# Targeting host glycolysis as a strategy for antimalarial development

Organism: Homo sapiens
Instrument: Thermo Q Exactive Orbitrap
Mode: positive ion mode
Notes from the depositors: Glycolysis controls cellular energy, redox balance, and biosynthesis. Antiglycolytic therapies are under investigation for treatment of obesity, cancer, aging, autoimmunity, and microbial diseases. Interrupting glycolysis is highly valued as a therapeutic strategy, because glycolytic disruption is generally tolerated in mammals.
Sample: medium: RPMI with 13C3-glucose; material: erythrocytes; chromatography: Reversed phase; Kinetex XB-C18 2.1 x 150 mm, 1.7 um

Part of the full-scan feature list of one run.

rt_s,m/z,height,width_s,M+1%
74,79.022,2.8e9,2,-
74,319.505,3.8e8,2,-
74,319.304,3.5e8,3,1
74,319.705,2.1e8,3,-
74,399.129,9.0e7,3,-
74,398.878,7.9e7,3,63
74,319.906,7.1e7,3,-
74,364.345,3.5e7,2,-
74,364.094,3.3e7,3,53
74,86.097,3.2e7,3,6
74,266.422,2.7e7,2,-
74,266.255,2.5e7,2,54
74,335.107,1.9e7,2,-
74,320.107,1.8e7,3,-
74,399.631,1.7e7,3,-
74,334.907,1.6e7,2,-
74,531.502,1.5e7,2,124
74,335.308,1.4e7,2,-
74,339.318,1.2e7,2,44
74,796.749,1.1e7,2,110
74,339.569,1.0e7,3,27
74,295.941,9.7e6,3,61
74,134.045,8.6e6,2,-
74,285.266,8.2e6,2,52
74,291.477,7.8e6,3,-
74,291.677,7.1e6,3,-
74,485.123,6.1e6,3,114
74,405.877,6.0e6,3,83
74,300.087,5.7e6,2,-
74,266.756,5.5e6,2,-
74,299.886,5.1e6,3,-
74,335.508,4.6e6,2,-
74,364.847,4.5e6,3,-
74,291.878,3.7e6,2,-
74,300.287,3.6e6,2,-
74,374.606,3.6e6,3,59
74,409.630,3.3e6,3,64
74,325.103,3.3e6,3,-
74,370.848,3.3e6,2,24
74,374.857,3.2e6,3,-
74,438.745,3.0e6,2,77
74,409.881,2.8e6,3,-
74,370.598,2.5e6,2,-
74,350.710,2.5e6,2,-
74,371.098,2.3e6,3,-
74,610.868,2.3e6,2,88
74,761.969,2.2e6,3,-
74,328.106,2.2e6,2,-
74,350.911,2.0e6,2,-
74,279.592,2.0e6,2,-
74,350.510,2.0e6,4,-
74,394.555,1.9e6,3,-
74,762.192,1.9e6,2,-
74,685.974,1.8e6,4,-
74,271.856,1.8e6,2,-
74,458.403,1.8e6,2,-
74,279.257,1.8e6,2,-
74,327.906,1.7e6,2,-
74,458.653,1.7e6,3,-
74,292.078,1.6e6,2,-
74,329.310,1.6e6,3,-
74,857.465,1.6e6,2,-
74,686.073,1.6e6,3,-
74,452.088,1.5e6,2,62
74,394.354,1.5e6,3,-
74,325.304,1.5e6,2,-
74,304.785,1.5e6,2,-
74,322.308,1.5e6,2,-
74,333.716,1.4e6,2,-
74,272.058,1.4e6,2,-
74,843.626,1.4e6,2,-
74,329.561,1.3e6,3,-
74,316.500,1.3e6,2,-
74,685.773,1.3e6,4,-
74,304.535,1.2e6,2,-
74,322.108,1.1e6,5,-
74,857.091,1.0e6,2,-
74,289.925,9.5e5,2,-
74,690.542,8.7e5,2,-
74,761.747,8.2e5,4,-
74,79.825,7.8e5,2,-
74,79.875,7.7e5,2,-
74,289.938,5.7e5,3,-
74,406.128,7.2e6,3,-
74,376.259,5.9e6,9,24
74,120.081,3.3e6,7,-
74,120.048,2.0e6,17,-
74,762.080,1.9e6,3,-
74,685.874,1.7e6,3,-
74,406.629,1.5e6,2,-
74,686.174,1.4e6,2,-
74,142.030,1.1e6,6,-
74,675.102,9.6e5,2,-
74,685.672,8.9e5,4,-
74,322.099,8.1e5,2,-
74,301.957,6.9e5,6,-
74,664.574,6.6e5,3,-
74,277.104,4.4e5,3,-
75,414.215,8.3e6,8,26
75,166.086,4.3e6,8,11
75,398.241,1.6e6,9,-
75,129.013,1.2e6,9,-
75,160.034,1.1e6,7,-
75,261.110,8.2e5,3,-
75,386.159,8.1e5,6,-
75,217.044,7.5e5,6,-
75,656.919,7.3e5,2,-
75,137.502,4.7e5,12,-
76,79.015,3.9e6,2,-
76,157.028,1.2e6,9,-
76,159.039,9.0e5,19,-
76,685.606,6.0e5,7,-
76,184.073,4.1e5,4,-
76,132.081,2.8e5,5,-
76,81.018,1.8e8,5,-
76,148.060,1.4e7,11,6
76,473.119,1.3e6,9,-
76,116.035,1.1e6,11,-
76,789.466,1.1e6,5,45
76,225.010,1.1e6,11,-
76,157.041,9.2e5,18,-
76,213.142,8.7e5,9,-
76,74.025,7.9e5,11,-
77,80.025,9.4e7,9,9
77,188.071,7.5e6,7,12
77,205.097,4.6e6,7,12
77,88.040,1.8e6,11,-
77,79.041,1.2e6,8,-
77,161.027,5.3e5,4,-
77,79.105,5.2e5,15,-
77,416.213,4.9e5,6,-
77,157.045,4.1e5,6,-
77,79.015,3.2e6,14,-
77,79.028,2.8e6,11,-
77,685.104,8.7e5,6,-
77,135.048,6.2e5,6,-
77,146.060,4.4e5,4,-
77,427.095,4.2e5,6,-
77,443.195,4.0e5,4,-
77,355.066,4.0e5,6,-
77,399.245,3.9e5,5,-
78,131.118,7.7e6,11,-
78,140.068,1.2e6,10,-
78,258.110,3.9e5,5,-
79,206.063,1.2e6,10,-
79,203.223,6.0e5,13,-
79,78.014,5.7e5,7,-
79,144.988,7.3e6,6,-
79,222.037,1.9e6,8,-
79,219.026,1.6e6,9,-
79,146.986,1.4e6,13,-
79,393.019,8.0e5,10,-
79,189.531,7.6e5,6,-
80,157.035,2.0e8,21,5
80,80.021,3.6e7,12,-
80,146.007,3.7e6,11,-
80,393.285,2.7e6,12,21
80,145.986,1.1e6,11,-
80,350.117,1.0e6,6,-
80,168.020,8.7e5,2,-
80,188.026,8.0e5,11,-
80,147.005,5.3e5,11,-
80,271.188,5.1e5,12,-
80,240.556,4.5e5,4,-
80,158.513,4.5e5,5,-
80,233.078,4.4e5,7,-
80,215.958,4.3e5,2,-
80,168.962,2.5e5,11,-
81,79.022,4.2e9,6,2
81,247.144,2.3e6,9,-
81,390.010,7.6e5,10,-
81,177.007,6.7e5,12,-
81,165.501,5.3e5,12,-
81,293.025,3.6e5,6,-
81,134.045,9.4e6,3,-
81,285.100,1.2e6,9,14
81,83.017,1.0e6,23,-
81,140.010,9.7e5,5,-
81,86.061,5.4e5,7,-
81,104.053,5.3e5,9,-
81,274.103,4.6e5,7,-
82,144.988,8.2e6,5,-
82,138.000,2.4e6,13,-
82,146.487,1.4e6,12,-
82,421.317,4.3e5,6,-
82,126.494,4.1e5,8,-
82,139.012,3.6e5,5,-
82,79.019,2.9e7,6,-
83,81.015,1.5e6,17,-
84,65.994,1.3e6,23,-
84,148.992,6.0e5,9,-
84,143.990,5.6e5,11,-
85,79.022,3.9e9,4,-
85,81.018,1.9e8,16,-
85,137.002,1.5e7,14,-
85,176.009,3.2e6,14,-
85,145.988,2.7e6,12,-
85,157.515,2.1e6,14,-
85,157.029,1.4e6,20,-
85,167.487,1.1e6,12,-
85,133.032,9.9e5,11,-
85,166.501,8.8e5,9,-
85,160.497,8.5e5,5,-
85,145.490,7.5e5,4,-
85,269.968,6.5e5,9,-
85,213.963,6.0e5,13,-
85,144.489,6.0e5,3,-
85,154.487,4.4e5,3,-
85,346.047,3.3e5,4,-
86,158.035,3.1e6,21,-
86,118.508,6.3e5,18,-
86,185.993,5.9e5,2,-
86,390.064,4.3e5,4,-
86,167.499,3.4e5,10,-
87,79.022,3.6e9,2,-
87,150.951,2.0e6,10,-
87,153.489,1.0e6,11,-
87,97.995,9.0e5,17,-
87,319.001,7.6e5,6,-
87,184.995,7.6e5,7,-
87,154.993,6.7e5,4,-
87,221.005,5.9e5,14,-
87,263.954,4.9e5,4,-
87,418.059,4.0e5,5,-
87,81.026,9.0e6,10,-
87,240.987,6.0e6,16,6
87,256.960,4.6e6,16,-
87,273.962,2.0e6,9,-
87,162.974,1.8e6,14,-
87,258.960,1.7e6,9,-
87,287.978,1.6e6,5,-
87,209.964,1.2e6,6,-
87,259.958,1.0e6,21,-
87,245.967,9.3e5,7,-
87,219.010,8.8e5,12,-
87,264.968,8.5e5,3,-
87,191.977,8.3e5,2,-
87,217.014,7.9e5,6,-
87,260.956,7.4e5,9,-
87,204.000,5.3e5,4,-
87,228.965,5.3e5,9,-
87,275.958,4.5e5,4,-
87,138.998,4.5e5,11,-
87,113.964,3.9e5,5,-
87,259.983,3.7e5,7,-
87,167.000,3.7e5,11,-
87,247.005,3.6e5,4,-
87,176.969,3.3e5,4,-
87,218.957,3.3e5,9,-
89,79.029,2.8e6,9,-
89,79.036,7.7e5,8,-
89,152.951,2.8e5,8,-
90,79.053,3.8e5,8,-
91,79.032,1.1e6,5,-
91,79.033,1.1e6,6,-
92,79.041,8.0e5,8,-
92,301.957,1.2e6,10,-
93,664.115,4.0e5,4,-
94,79.022,2.6e9,4,-
94,123.055,4.3e7,3,6
94,150.058,2.6e6,3,-
94,338.101,1.6e6,4,-
94,137.046,1.3e6,3,-
94,133.032,6.0e5,3,-
94,204.123,4.3e5,3,-
94,223.943,7.9e5,9,-
94,116.006,7.7e5,20,-
94,180.984,6.0e5,20,-
94,196.956,3.5e5,4,-
94,152.074,3.2e5,4,-
94,350.101,2.4e5,8,-
95,178.946,8.0e5,40,-
95,127.513,5.3e5,18,-
95,219.972,3.1e5,7,-
96,74.061,7.5e6,11,-
96,107.000,1.2e6,14,-
96,195.949,1.0e6,30,-
96,100.015,4.5e5,3,-
96,221.973,2.5e5,5,-
96,79.029,2.3e6,6,-
97,439.016,4.5e5,8,-
97,424.052,4.5e5,8,-
97,354.096,3.6e5,6,-
97,79.502,2.5e5,22,-
97,81.018,1.1e8,4,-
99,291.064,2.5e5,4,-
99,179.048,1.3e6,8,-
99,93.038,6.3e5,15,-
100,308.091,1.0e8,6,10
100,615.174,2.5e6,5,26
100,79.030,1.4e6,11,-
100,346.047,1.0e6,8,8
100,113.964,9.4e5,11,-
100,233.059,7.0e5,6,-
100,76.023,2.5e5,7,-
100,162.022,2.5e5,5,-
101,290.134,2.5e6,5,11
101,330.073,1.8e6,8,11
101,348.070,1.1e6,13,-
101,346.037,6.7e5,6,-
101,653.122,3.5e5,6,-
101,98.513,2.4e5,4,-
101,136.076,6.2e5,24,-
102,182.081,1.4e6,22,11
102,233.982,3.1e5,5,-
102,267.970,2.5e5,6,-
102,91.022,6.6e5,15,-
102,165.055,3.9e5,18,-
102,174.992,2.6e5,6,-
103,80.025,3.8e7,15,-
104,104.107,2.7e5,3,-
104,210.116,3.0e5,12,-
105,81.018,6.8e7,3,-
105,79.020,1.1e7,4,-
105,320.091,3.1e6,6,12
106,241.154,7.3e5,32,-
106,132.102,2.9e7,20,6
106,86.097,1.0e7,20,6
106,114.092,2.7e6,33,-
106,97.512,1.1e6,33,-
106,188.071,8.5e5,33,-
106,251.069,4.2e5,11,-
107,79.022,1.4e9,4,-
107,81.018,6.2e7,3,-
107,88.507,8.5e5,36,-
107,109.020,7.8e5,27,-
107,204.000,4.1e5,30,-
107,205.097,3.6e5,13,-
107,249.494,2.6e5,6,-
107,393.285,2.6e5,22,-
107,65.994,5.3e5,20,-
108,274.092,8.3e5,17,17
108,229.155,3.4e5,28,-
109,113.108,2.5e6,35,-
109,98.513,3.1e5,6,-
109,85.029,2.7e5,6,-
111,100.015,5.6e5,25,-
111,144.957,2.6e5,34,-
111,120.528,4.3e5,12,-
111,122.060,2.4e5,4,-
113,79.022,1.2e9,8,-
113,249.494,2.9e5,4,-
114,98.513,2.8e5,3,-
114,114.092,2.3e6,8,-
114,79.029,8.0e5,13,-
114,111.021,3.5e5,33,-
114,139.988,3.4e5,39,-
116,81.026,2.2e6,9,-
116,122.060,2.5e5,3,-
116,79.033,2.4e5,9,-
117,98.513,3.5e5,7,-
117,89.507,2.4e5,22,-
118,74.061,1.3e7,25,-
118,84.082,9.3e5,32,-
118,172.977,3.1e5,35,-
119,249.494,2.6e5,11,-
120,79.022,8.8e8,5,-
120,84.960,5.9e5,23,-
120,81.018,4.3e7,4,-
121,130.050,2.3e6,13,6
121,141.959,1.2e6,34,-
121,218.139,2.6e5,27,-
121,162.967,2.4e5,24,-
122,70.013,8.6e5,35,-
122,122.060,2.4e5,6,-
123,74.061,1.2e7,3,-
123,114.092,2.5e6,7,-
123,81.026,2.1e6,10,-
123,113.964,1.2e6,19,-
123,98.513,3.9e5,6,-
123,131.118,1.2e7,90,-
125,79.020,5.2e6,11,-
125,90.527,1.4e6,35,-
125,99.513,6.0e5,41,-
125,97.992,2.9e5,39,-
125,110.020,2.9e5,23,-
125,102.034,8.9e5,13,-
125,81.521,7.1e5,31,-
128,122.060,2.4e5,10,-
128,79.022,5.6e8,3,-
128,81.018,2.8e7,3,-
128,182.985,5.1e5,34,-
129,148.977,4.2e5,41,-
129,154.990,3.6e5,29,-
130,98.513,3.7e5,15,-
130,186.956,3.7e5,40,-
130,115.964,3.3e5,38,-
130,131.974,2.9e5,38,-
130,88.024,2.6e5,19,-
130,185.983,2.4e5,29,-
131,74.061,1.2e7,11,-
131,158.961,1.3e6,41,-
131,128.951,7.6e5,43,-
131,159.969,6.1e5,34,-
131,184.986,4.6e5,36,-
131,139.982,3.4e5,35,-
131,102.971,3.2e5,26,-
131,239.162,3.1e5,27,-
131,143.959,2.8e5,19,-
131,161.970,2.8e5,31,-
